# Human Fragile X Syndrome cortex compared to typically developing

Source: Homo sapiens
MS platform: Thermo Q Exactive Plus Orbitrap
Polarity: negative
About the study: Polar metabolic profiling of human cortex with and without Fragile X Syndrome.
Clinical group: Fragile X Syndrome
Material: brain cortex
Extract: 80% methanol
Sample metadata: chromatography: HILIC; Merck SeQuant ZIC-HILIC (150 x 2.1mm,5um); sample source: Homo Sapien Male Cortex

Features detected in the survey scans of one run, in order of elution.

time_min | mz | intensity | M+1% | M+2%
7.73 | 87.007 | 2.0e5 | - | -
7.73 | 170.832 | 1.4e5 | - | -
7.73 | 168.835 | 1.1e5 | - | -
7.73 | 172.829 | 8.1e4 | - | -
7.73 | 221.051 | 3.5e4 | - | -
7.73 | 279.048 | 3.4e4 | - | -
7.73 | 330.081 | 3.3e4 | - | -
7.73 | 364.023 | 3.2e4 | - | -
7.73 | 255.822 | 1.2e5 | - | -
7.75 | 257.819 | 1.1e5 | - | -
7.75 | 239.030 | 4.2e4 | - | -
7.75 | 192.988 | 4.0e4 | - | -
7.75 | 288.909 | 3.9e4 | - | -
7.75 | 286.912 | 7.5e4 | - | -
7.77 | 210.931 | 1.5e5 | - | -
7.77 | 381.085 | 5.7e4 | 14 | -
7.77 | 259.816 | 4.1e4 | - | -
7.77 | 441.001 | 3.8e4 | - | -
7.77 | 209.934 | 3.7e4 | - | -
7.77 | 231.070 | 3.0e4 | - | -
7.78 | 372.140 | 1.3e5 | 23 | -
7.80 | 87.007 | 2.9e5 | - | -
7.80 | 370.140 | 2.3e5 | - | -
7.80 | 363.023 | 1.8e5 | - | -
7.80 | 326.065 | 1.5e5 | 14 | 37
7.80 | 78.958 | 1.3e5 | - | -
7.80 | 344.110 | 4.9e4 | - | -
7.80 | 331.555 | 3.3e4 | - | -
7.80 | 214.071 | 3.0e4 | - | -
7.80 | 267.035 | 2.8e4 | - | -
7.82 | 123.044 | 2.2e5 | - | -
7.82 | 132.867 | 2.0e5 | - | -
7.82 | 80.915 | 1.9e5 | - | -
7.82 | 354.109 | 1.3e5 | - | -
7.82 | 245.125 | 6.3e4 | - | -
7.83 | 285.046 | 2.5e5 | - | -
7.83 | 362.027 | 4.8e4 | - | -
7.83 | 260.998 | 4.7e4 | - | -
7.85 | 335.065 | 2.8e5 | 12 | -
7.85 | 398.135 | 1.6e5 | - | -
7.85 | 498.164 | 1.3e5 | 20 | 8
7.85 | 366.058 | 1.1e5 | 12 | 33
7.85 | 288.993 | 9.0e4 | - | -
7.85 | 284.049 | 7.3e4 | - | -
7.85 | 290.991 | 7.2e4 | - | -
7.85 | 318.131 | 6.1e4 | - | -
7.85 | 360.087 | 6.0e4 | - | -
7.85 | 185.012 | 5.8e4 | - | -
7.85 | 289.124 | 5.6e4 | - | -
7.85 | 262.996 | 5.4e4 | - | -
7.85 | 176.009 | 5.2e4 | - | -
7.85 | 193.815 | 4.9e4 | - | -
7.85 | 207.068 | 4.0e4 | - | -
7.85 | 245.078 | 3.6e4 | - | -
7.85 | 137.060 | 3.5e4 | - | -
7.85 | 363.074 | 3.2e4 | - | -
7.85 | 270.946 | 8.2e4 | - | -
7.85 | 309.077 | 7.8e4 | - | -
7.85 | 565.202 | 6.9e4 | 22 | -
7.85 | 497.168 | 3.3e4 | - | -
7.85 | 390.022 | 2.9e4 | - | -
7.87 | 170.045 | 1.3e5 | - | -
7.87 | 94.924 | 1.2e5 | - | -
7.87 | 313.041 | 1.0e5 | - | -
7.87 | 213.088 | 9.2e4 | - | -
7.87 | 272.944 | 8.5e4 | - | -
7.87 | 300.130 | 4.3e4 | - | -
7.87 | 220.082 | 3.5e4 | - | -
7.87 | 318.110 | 3.1e4 | - | -
7.87 | 226.984 | 3.0e4 | - | -
7.87 | 164.115 | 2.8e4 | - | -
7.87 | 429.142 | 2.5e5 | - | -
7.87 | 412.073 | 3.6e4 | - | -
7.89 | 101.023 | 3.0e5 | - | -
7.89 | 100.039 | 3.8e4 | - | -
7.89 | 136.891 | 3.7e4 | - | -
7.89 | 307.120 | 3.2e4 | - | -
7.90 | 428.146 | 6.5e4 | - | -
7.90 | 249.109 | 5.0e4 | - | -
7.90 | 319.004 | 4.3e4 | - | -
7.92 | 80.915 | 2.3e5 | - | -
7.92 | 161.056 | 1.9e5 | - | -
7.92 | 92.927 | 1.4e5 | - | -
7.92 | 149.045 | 1.3e5 | - | -
7.92 | 212.020 | 1.1e5 | - | -
7.92 | 229.997 | 1.1e5 | - | -
7.92 | 154.054 | 4.9e4 | - | -
7.92 | 430.146 | 4.2e4 | - | -
7.92 | 227.015 | 3.3e4 | - | -
7.92 | 113.060 | 3.2e4 | - | -
7.92 | 245.114 | 2.3e5 | 12 | -
7.92 | 253.131 | 1.1e5 | 14 | -
7.92 | 391.018 | 8.9e4 | - | -
7.92 | 350.031 | 3.8e4 | - | -
7.92 | 321.001 | 3.5e4 | - | -
7.94 | 106.040 | 2.9e5 | - | -
7.94 | 78.918 | 2.0e5 | - | -
7.94 | 175.072 | 1.6e5 | - | -
7.94 | 164.835 | 1.5e5 | - | -
7.94 | 457.137 | 1.2e5 | 19 | -
7.94 | 190.035 | 1.2e5 | - | -
7.94 | 136.051 | 1.1e5 | - | -
7.94 | 228.064 | 8.0e4 | - | -
7.94 | 246.057 | 7.3e4 | - | -
7.94 | 261.055 | 7.3e4 | - | -
7.94 | 248.044 | 6.4e4 | - | -
7.94 | 364.136 | 4.7e4 | 15 | -
7.94 | 289.116 | 4.6e4 | - | -
7.94 | 214.017 | 4.5e4 | - | -
7.94 | 346.137 | 4.4e4 | - | -
7.94 | 244.023 | 4.2e4 | - | -
7.94 | 98.060 | 4.0e4 | - | -
7.94 | 346.126 | 3.9e4 | - | -
7.94 | 212.086 | 3.3e4 | - | -
7.94 | 382.551 | 3.2e4 | - | -
7.94 | 221.066 | 3.1e4 | - | -
7.94 | 256.050 | 3.1e4 | - | -
7.95 | 308.116 | 1.2e5 | 13 | -
7.95 | 328.125 | 3.6e4 | - | -
7.95 | 247.955 | 3.4e4 | - | -
7.95 | 373.173 | 2.9e4 | - | -
7.97 | 239.077 | 2.4e5 | 11 | 10
7.97 | 85.028 | 2.3e5 | - | -
7.97 | 311.038 | 2.3e5 | - | -
7.97 | 110.071 | 2.2e5 | - | -
7.97 | 427.126 | 1.9e5 | 17 | -
7.97 | 137.035 | 1.6e5 | - | -
7.97 | 228.009 | 1.4e5 | - | -
7.97 | 174.012 | 1.3e5 | - | -
7.97 | 201.801 | 1.1e5 | - | -
7.97 | 83.013 | 9.8e4 | - | -
7.97 | 259.105 | 7.7e4 | - | -
7.97 | 336.111 | 7.5e4 | 12 | -
7.97 | 188.067 | 7.5e4 | - | -
7.97 | 136.862 | 6.3e4 | - | -
7.97 | 421.029 | 6.1e4 | 17 | -
7.97 | 359.194 | 5.1e4 | - | -
7.97 | 385.116 | 4.7e4 | - | -
7.97 | 108.055 | 4.5e4 | - | -
7.97 | 81.044 | 4.0e4 | - | -
7.97 | 456.141 | 3.4e4 | - | -
7.97 | 196.064 | 3.4e4 | - | -
7.97 | 329.040 | 3.3e4 | - | -
7.97 | 176.043 | 3.3e4 | - | -
7.97 | 113.034 | 3.1e4 | - | -
7.97 | 246.956 | 3.1e4 | - | -
7.97 | 192.022 | 2.9e4 | - | -
7.97 | 331.174 | 2.9e4 | - | -
7.97 | 426.130 | 5.4e4 | - | -
7.97 | 394.147 | 4.7e4 | - | -
7.97 | 248.054 | 2.9e4 | - | -
7.99 | 71.012 | 1.7e5 | - | -
7.99 | 112.987 | 1.6e5 | - | -
7.99 | 152.995 | 1.2e5 | - | -
7.99 | 134.864 | 1.1e5 | - | -
7.99 | 411.165 | 8.1e4 | 20 | -
7.99 | 174.040 | 6.4e4 | - | -
7.99 | 72.008 | 6.4e4 | - | -
7.99 | 217.119 | 6.1e4 | - | -
7.99 | 98.966 | 5.9e4 | - | -
7.99 | 375.154 | 5.0e4 | - | -
7.99 | 264.055 | 4.9e4 | - | -
7.99 | 213.017 | 4.8e4 | - | -
7.99 | 345.142 | 3.4e4 | - | -
7.99 | 549.176 | 3.3e4 | - | -
7.99 | 232.082 | 3.3e4 | - | -
7.99 | 397.116 | 1.4e5 | - | -
7.99 | 245.095 | 3.8e4 | - | -
7.99 | 680.245 | 3.6e4 | 24 | 40
7.99 | 487.148 | 3.3e4 | - | -
7.99 | 366.049 | 3.2e4 | - | -
8.01 | 96.968 | 1.5e5 | - | -
8.01 | 155.058 | 1.5e5 | - | -
8.01 | 134.894 | 1.1e5 | - | -
8.01 | 319.099 | 1.0e5 | - | -
8.01 | 347.060 | 1.0e5 | - | -
8.01 | 306.100 | 7.8e4 | - | -
8.01 | 347.075 | 5.9e4 | - | -
8.01 | 245.958 | 5.1e4 | - | -
8.01 | 366.121 | 5.0e4 | - | -
8.01 | 82.065 | 3.7e4 | - | -
8.01 | 396.120 | 3.7e4 | - | -
8.01 | 177.040 | 3.5e4 | - | -
8.01 | 167.011 | 3.4e4 | - | -
8.01 | 556.209 | 2.8e4 | - | -
8.01 | 206.163 | 2.8e4 | - | -
8.02 | 554.212 | 9.7e4 | - | -
8.04 | 78.958 | 3.1e5 | - | -
8.04 | 204.033 | 1.5e5 | - | -
8.04 | 365.052 | 9.2e4 | - | -
8.04 | 145.998 | 3.9e4 | - | -
8.04 | 223.985 | 3.4e4 | - | -
8.04 | 158.081 | 3.1e4 | - | -
8.04 | 230.019 | 3.1e4 | - | -
8.04 | 302.100 | 1.1e5 | 7 | -
8.04 | 292.084 | 7.0e4 | - | -
8.04 | 367.047 | 3.3e4 | - | -
8.04 | 344.146 | 3.1e4 | - | -
8.04 | 663.106 | 3.0e4 | - | -
8.04 | 322.095 | 2.9e4 | - | -
